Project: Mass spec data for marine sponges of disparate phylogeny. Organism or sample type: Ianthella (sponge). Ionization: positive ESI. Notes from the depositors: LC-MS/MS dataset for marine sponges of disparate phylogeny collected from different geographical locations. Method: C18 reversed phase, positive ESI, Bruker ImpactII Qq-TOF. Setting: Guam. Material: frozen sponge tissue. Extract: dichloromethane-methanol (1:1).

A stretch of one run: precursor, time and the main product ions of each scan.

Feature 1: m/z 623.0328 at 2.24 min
strong (>30%): 623.0327 558.0146 540.0061 477.9880 393.9705
medium (5-30%): 475.9932 455.9886

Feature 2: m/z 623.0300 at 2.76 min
strong (>30%): 623.0315 540.0070 477.9896 475.9922
medium (5-30%): 558.0200 455.9855 415.9738 393.9690

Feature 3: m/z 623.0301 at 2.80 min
strong (>30%): 623.0317 558.0173 540.0060 477.9886 475.9956 393.9715
medium (5-30%): 455.9886 415.9709 413.9771 331.9543

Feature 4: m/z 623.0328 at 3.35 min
strong (>30%): 623.0307 558.0172 540.0057 477.9889 331.9536
medium (5-30%): 475.9944

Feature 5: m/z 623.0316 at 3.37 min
strong (>30%): 623.0331 558.0175 540.0058 477.9897 393.9701
medium (5-30%): 475.9946 455.9875 413.9760 331.9560

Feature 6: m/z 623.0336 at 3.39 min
strong (>30%): 623.0322 558.0169 540.0067 477.9904
medium (5-30%): 393.9709

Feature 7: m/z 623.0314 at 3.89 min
strong (>30%): 623.0327 558.0167 540.0056 477.9898 475.9932 393.9707

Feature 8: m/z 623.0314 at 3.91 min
strong (>30%): 623.0339 558.0174 540.0063 477.9880 475.9927 455.9860 393.9722

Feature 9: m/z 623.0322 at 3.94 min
strong (>30%): 623.0320 540.0059 477.9877 475.9914 415.9740
medium (5-30%): 558.0166

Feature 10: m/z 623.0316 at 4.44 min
strong (>30%): 623.0333 558.0164 540.0055 477.9902

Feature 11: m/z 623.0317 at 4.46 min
strong (>30%): 623.0320 540.0065 477.9910 393.9708

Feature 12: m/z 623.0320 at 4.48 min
strong (>30%): 623.0327 558.0151 540.0048 477.9901 475.9926

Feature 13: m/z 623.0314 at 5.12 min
strong (>30%): 623.0319 558.0167 540.0060 477.9897 393.9708

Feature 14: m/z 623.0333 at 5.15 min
strong (>30%): 623.0317 540.0045 477.9898 393.9704

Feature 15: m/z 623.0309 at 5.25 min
strong (>30%): 623.0338 558.0165 540.0062 477.9919

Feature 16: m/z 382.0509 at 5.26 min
strong (>30%): 382.0515 110.0714
weak (<5%): 127.0981 111.0744 98.0714

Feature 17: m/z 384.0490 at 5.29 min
strong (>30%): 384.0490 110.0714
medium (5-30%): 382.0507 111.0747
weak (<5%): 153.0771 127.0978 98.0720

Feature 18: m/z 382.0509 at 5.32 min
strong (>30%): 382.0513 110.0716
medium (5-30%): 111.0742
weak (<5%): 98.0714

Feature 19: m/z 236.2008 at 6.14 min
strong (>30%): 236.2008
weak (<5%): 208.1863

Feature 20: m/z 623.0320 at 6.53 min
strong (>30%): 623.0323 558.0166 540.0060 477.9901 393.9697
medium (5-30%): 475.9938 455.9870 415.9723 413.9771 331.9549

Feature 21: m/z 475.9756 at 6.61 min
strong (>30%): 475.9745 110.0714
medium (5-30%): 473.9771 111.0744
weak (<5%): 200.9735 120.0566 98.0711 93.0448

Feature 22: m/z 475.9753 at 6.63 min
strong (>30%): 475.9750 110.0714
medium (5-30%): 473.9774 111.0742
weak (<5%): 200.9730 153.0771 127.0981 120.0569 98.0716 93.0446 83.0608 68.0499

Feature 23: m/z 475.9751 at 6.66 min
strong (>30%): 475.9748 110.0713
medium (5-30%): 473.9771 111.0743
weak (<5%): 153.0776 127.0980 98.0715 93.0452 83.0609

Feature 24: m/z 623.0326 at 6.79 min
strong (>30%): 623.0341 558.0175 540.0074 477.9896 455.9868 393.9706
medium (5-30%): 475.9934 415.9724 413.9765 331.9552

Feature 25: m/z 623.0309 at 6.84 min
strong (>30%): 623.0323 558.0173 540.0075 477.9891 475.9948 393.9717
medium (5-30%): 541.0086 455.9864 415.9722 413.9780 351.9583 331.9527 289.9448 269.9376

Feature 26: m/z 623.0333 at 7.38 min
strong (>30%): 623.0327 558.0181 540.0073 477.9900
medium (5-30%): 475.9956 455.9881 415.9731 413.9767 393.9703 331.9547

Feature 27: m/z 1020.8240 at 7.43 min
strong (>30%): 405.0278 403.0289 362.0213 360.0231 319.0157 317.0172
medium (5-30%): 1002.8117 940.8712 475.8138 473.8165 406.0309 404.0320 395.9058 393.9067 363.0240 361.0263 281.1042 280.0971 266.0815 238.0987 225.0910 198.9758

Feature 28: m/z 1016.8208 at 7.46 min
strong (>30%): 403.0287 362.0209 360.0227 317.0169
medium (5-30%): 1002.8129 1000.8121 940.8689 938.8699 922.8561 920.8593 473.8157 405.0266 404.0316 361.0255 319.0148 281.1043 280.0965 266.0808 238.0983 225.0904
weak (<5%): 363.0247 346.0071

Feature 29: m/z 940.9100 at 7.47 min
strong (>30%): 405.0270 403.0289 362.0208 360.0228 319.0155 317.0175
medium (5-30%): 922.8594 406.0308 404.0325 395.9055 393.9068 363.0245 361.0258 318.0197 281.1045 280.0963 266.0809 238.0990 237.0907 225.0912 223.0752 198.9750

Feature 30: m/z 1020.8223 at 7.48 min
strong (>30%): 405.0269 403.0287 362.0211 360.0228 319.0150 317.0172
medium (5-30%): 1002.8128 940.8699 922.8559 406.0304 404.0326 395.9056 363.0243 361.0257 318.0200 281.1041 280.0966 266.0812 238.0987 237.0911 225.0909 223.0753

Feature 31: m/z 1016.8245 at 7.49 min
strong (>30%): 403.0287 362.0211 360.0227 317.0172
medium (5-30%): 1002.8129 1000.8151 940.8698 938.8678 922.8555 920.8570 473.8157 405.0271 404.0321 361.0253 346.0072 319.0155 281.1042 280.0970 266.0813 238.0985 225.0910 223.0757

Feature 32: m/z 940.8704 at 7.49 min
strong (>30%): 405.0268 403.0286 362.0209 360.0226 317.0167
medium (5-30%): 924.8550 922.8566 920.8569 406.0295 404.0324 395.9052 363.0238 361.0259 319.0145 318.0197 281.1039 280.0978 266.0809 238.0983 225.0916 198.9757 120.0569

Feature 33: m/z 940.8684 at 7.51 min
strong (>30%): 405.0276 403.0291 362.0216 360.0233 319.0154 317.0175
medium (5-30%): 922.8560 920.8572 406.0302 404.0331 395.9056 363.0247 361.0266 318.0215 281.1041 280.0974 266.0819 238.0983 225.0915 223.0751 198.9756 120.0569

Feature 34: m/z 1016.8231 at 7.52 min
strong (>30%): 403.0291 362.0211 360.0230 317.0170
medium (5-30%): 1002.8130 1000.8155 938.8681 922.8555 920.8587 405.0275 404.0321 363.0240 361.0257 348.0060 346.0073 319.0156 281.1043 280.0974 266.0813 238.0987 225.0907 223.0752

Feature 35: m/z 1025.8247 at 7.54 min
strong (>30%): 405.0266 362.0211 360.0230 319.0152
medium (5-30%): 1022.8198 1004.8104 942.8657 924.8538 406.0299 404.0320 403.0290 363.0242 361.0259 320.0182 317.0168 281.1041 280.0963 266.0815 238.0984 225.0906
weak (<5%): 318.0201 120.0568

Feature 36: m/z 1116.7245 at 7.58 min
strong (>30%): 1018.7608 1016.7626 437.9159 427.9144 425.9168 423.9182
medium (5-30%): 1020.7606 1019.7625 1017.7654 1014.7646 480.9217 475.8141 473.8169 456.9419 454.9433 452.9456 439.9156 435.9186 426.9187 382.9102 358.9978 356.9987

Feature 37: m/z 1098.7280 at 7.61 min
strong (>30%): 441.9297 439.9310 437.9319
medium (5-30%): 1018.7692 484.9372 482.9369 480.9373 475.8147 473.8164 440.9338 438.9339 427.9144 425.9160 423.9186 398.9244 396.9254 394.9279 361.0129 359.0143 345.9901 343.9915 198.9755

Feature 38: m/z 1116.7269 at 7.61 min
strong (>30%): 1018.7602 1016.7620 475.8137 439.9145 437.9160 427.9135 425.9159 423.9185
medium (5-30%): 1020.7573 1019.7628 1017.7629 1014.7617 480.9233 473.8153 456.9404 454.9436 452.9451 435.9182 426.9189 358.9967 356.9988 257.9586

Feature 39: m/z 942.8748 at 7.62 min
strong (>30%): 362.0210 360.0234 200.9733 198.9752
medium (5-30%): 940.8843 683.8998 682.9046 681.9000 679.9037 405.0266 403.0278 397.9045 395.9050 393.9077 361.0254 319.0164 317.0172 243.9805 241.9817 238.0991 199.9788 120.0571

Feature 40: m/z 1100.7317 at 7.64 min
strong (>30%): 441.9298 439.9311 437.9331 396.9256
medium (5-30%): 1018.7712 484.9356 482.9371 480.9389 475.8140 473.8152 442.9335 440.9342 438.9349 425.9162 398.9235 394.9274 361.0126 359.0139 345.9893 343.9914 318.0067 316.0099

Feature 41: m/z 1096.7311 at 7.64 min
strong (>30%): 482.9373 439.9314 437.9331
medium (5-30%): 1018.7741 1016.7728 1000.7679 484.9355 480.9384 475.8141 473.8162 441.9303 440.9341 438.9354 425.9158 398.9231 396.9254 394.9282 361.0127 359.0141 345.9908 343.9916 316.0088

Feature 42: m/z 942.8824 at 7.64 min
strong (>30%): 200.9731 198.9754
medium (5-30%): 942.8811 940.8807 685.8977 683.8986 682.9011 681.9002 679.9016 405.0276 403.0293 397.9036 395.9049 393.9069 362.0209 360.0233 319.0160 243.9787 241.9816 201.9766 199.9786 120.0572

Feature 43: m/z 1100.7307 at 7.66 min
strong (>30%): 441.9297 439.9313 437.9336
medium (5-30%): 484.9362 483.9413 482.9371 480.9394 475.8138 473.8160 442.9324 440.9349 438.9346 398.9239 396.9258 394.9273 361.0125 359.0150 345.9899 343.9923 318.0072 316.0091 198.9750

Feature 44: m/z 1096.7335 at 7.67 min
strong (>30%): 482.9373 439.9315 437.9339
medium (5-30%): 1080.7225 1020.7741 1018.7720 484.9362 480.9388 475.8140 473.8160 441.9303 440.9353 438.9362 398.9240 396.9260 394.9279 361.0133 359.0155 358.0088 345.9910 343.9915 316.0098

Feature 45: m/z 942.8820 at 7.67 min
strong (>30%): 200.9730 198.9752
medium (5-30%): 942.8828 940.8864 685.8982 684.9024 683.8993 682.9042 681.9005 679.9035 397.9047 395.9058 393.9077 362.0223 360.0221 243.9791 241.9812 201.9767 199.9791 120.0571
weak (<5%): 405.0291 403.0277

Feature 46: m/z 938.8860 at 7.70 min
strong (>30%): 200.9735 198.9754
medium (5-30%): 683.9007 682.9048 681.9012 679.9036 395.9057 393.9080 243.9798 241.9813 199.9788 120.0573
weak (<5%): 938.8901 680.9053 405.0276 403.0302 397.9044 394.9129 362.0203 360.0240

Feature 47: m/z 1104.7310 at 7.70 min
strong (>30%): 482.9377 441.9303 439.9319
medium (5-30%): 1100.7311 1020.7758 1002.7630 485.9385 484.9354 475.8148 442.9336 440.9353 437.9330 398.9240 396.9265 361.0131 359.0148 345.9896 343.9920 318.0073 200.9735 198.9755 120.0572

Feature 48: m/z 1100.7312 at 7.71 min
strong (>30%): 482.9376 441.9304 439.9316 437.9337
medium (5-30%): 484.9361 480.9397 475.8138 473.8155 442.9339 440.9352 438.9368 398.9243 396.9257 394.9281 361.0131 359.0155 345.9911 343.9922 316.0099 200.9730 198.9755 120.0575

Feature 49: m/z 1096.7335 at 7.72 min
strong (>30%): 482.9376 439.9316 437.9333
medium (5-30%): 1080.7228 1018.7772 484.9368 480.9396 475.8127 473.8168 441.9303 440.9341 438.9362 398.9246 396.9254 394.9281 361.0130 359.0151 358.0077 345.9899 343.9922 316.0090 198.9754

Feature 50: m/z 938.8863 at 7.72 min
strong (>30%): 200.9734 198.9753
medium (5-30%): 683.8984 681.8997 679.9036 395.9057 393.9081 241.9816 199.9787 120.0571
weak (<5%): 938.8842 682.9047 680.9044 403.0302 397.9028 396.9098 362.0217 360.0227 314.9892 243.9792 201.9769 121.0615

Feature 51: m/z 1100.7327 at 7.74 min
strong (>30%): 441.9300 439.9315 437.9335
medium (5-30%): 484.9360 482.9376 480.9392 475.8148 473.8163 442.9329 440.9348 438.9357 398.9235 396.9257 394.9278 361.0131 359.0148 345.9904 343.9922 316.0095 200.9733 198.9753 120.0572

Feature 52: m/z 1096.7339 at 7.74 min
strong (>30%): 482.9380 439.9319 437.9337
medium (5-30%): 1080.7238 1020.7776 1018.7780 1000.7644 484.9367 480.9403 475.8133 473.8168 441.9301 440.9351 438.9365 396.9265 394.9281 361.0140 359.0150 345.9912 343.9925 316.0091 198.9752

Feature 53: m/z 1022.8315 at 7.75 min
strong (>30%): 200.9734 198.9754
medium (5-30%): 944.8828 943.8843 942.8809 940.8827 683.8988 681.9017 441.9312 439.9320 405.0270 403.0284 397.9038 395.9059 393.9066 362.0210 360.0227 319.0155 243.9789 241.9807 199.9783 120.0572

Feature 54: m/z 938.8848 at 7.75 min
strong (>30%): 200.9734 198.9752
medium (5-30%): 683.8987 681.9013 679.9034 395.9058 393.9074 243.9793 241.9809 199.9794 120.0573
weak (<5%): 938.8845 682.9039 680.9048 403.0298 397.9026 394.9117 362.0198 360.0227 317.0169 314.9889 201.9769

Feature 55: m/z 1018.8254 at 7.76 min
strong (>30%): 439.9317 360.0227 200.9732 198.9754
medium (5-30%): 942.8826 940.8827 681.9001 482.9382 480.9400 441.9297 437.9337 405.0269 403.0284 396.9237 395.9052 393.9081 362.0215 319.0147 317.0172 281.1049 241.9819 120.0572

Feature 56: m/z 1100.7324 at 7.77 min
strong (>30%): 441.9297 439.9312 437.9333
medium (5-30%): 484.9351 482.9367 480.9395 475.8138 473.8151 442.9327 440.9349 438.9349 398.9240 396.9253 394.9270 361.0129 359.0155 345.9898 343.9920 316.0092 200.9733 198.9749 120.0573

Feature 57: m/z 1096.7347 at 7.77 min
strong (>30%): 482.9372 439.9314 437.9330
medium (5-30%): 1080.7228 1018.7740 1000.7624 484.9351 480.9398 475.8151 473.8168 441.9300 440.9344 438.9360 398.9240 396.9261 394.9282 361.0135 359.0147 345.9904 343.9919 316.0096 198.9750

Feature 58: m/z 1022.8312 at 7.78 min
strong (>30%): 200.9729 198.9752
medium (5-30%): 944.8806 942.8808 940.8803 683.8975 681.8995 441.9283 439.9308 405.0262 403.0282 397.9043 395.9055 393.9063 362.0206 360.0229 319.0148 317.0159 243.9790 241.9815 199.9791 120.0569

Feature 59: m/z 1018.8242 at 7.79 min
strong (>30%): 360.0228 200.9730 198.9751
medium (5-30%): 942.8807 940.8820 681.9017 482.9377 441.9296 439.9312 437.9330 405.0265 403.0288 396.9236 395.9057 393.9070 362.0208 361.0216 319.0157 317.0168 280.0962 241.9810 120.0573

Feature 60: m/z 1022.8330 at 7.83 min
strong (>30%): 362.0219 200.9735 198.9752
medium (5-30%): 944.8830 942.8834 940.8835 683.8992 681.9031 482.9386 441.9297 439.9326 405.0276 403.0292 397.9032 395.9059 393.9075 360.0233 319.0162 243.9796 241.9813 199.9788 120.0572

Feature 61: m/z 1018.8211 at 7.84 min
strong (>30%): 362.0217 360.0232 200.9733 198.9754
medium (5-30%): 942.8828 940.8855 681.9011 482.9389 480.9410 441.9315 439.9322 437.9338 405.0276 403.0294 395.9059 393.9079 361.0229 319.0151 317.0176 280.0970 241.9818 120.0574

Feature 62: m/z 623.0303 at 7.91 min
strong (>30%): 623.0323 540.0051 477.9886 393.9707
medium (5-30%): 621.4160 558.0151 475.9937 455.9875 413.9746

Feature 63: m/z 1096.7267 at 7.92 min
strong (>30%): 439.9314 437.9334 425.9157 396.9254
medium (5-30%): 1018.7770 482.9381 480.9381 475.8145 473.8158 454.9460 441.9304 440.9348 438.9358 427.9144 423.9173 394.9279 361.0127 359.0145 345.9916 343.9907 316.0095 198.9757
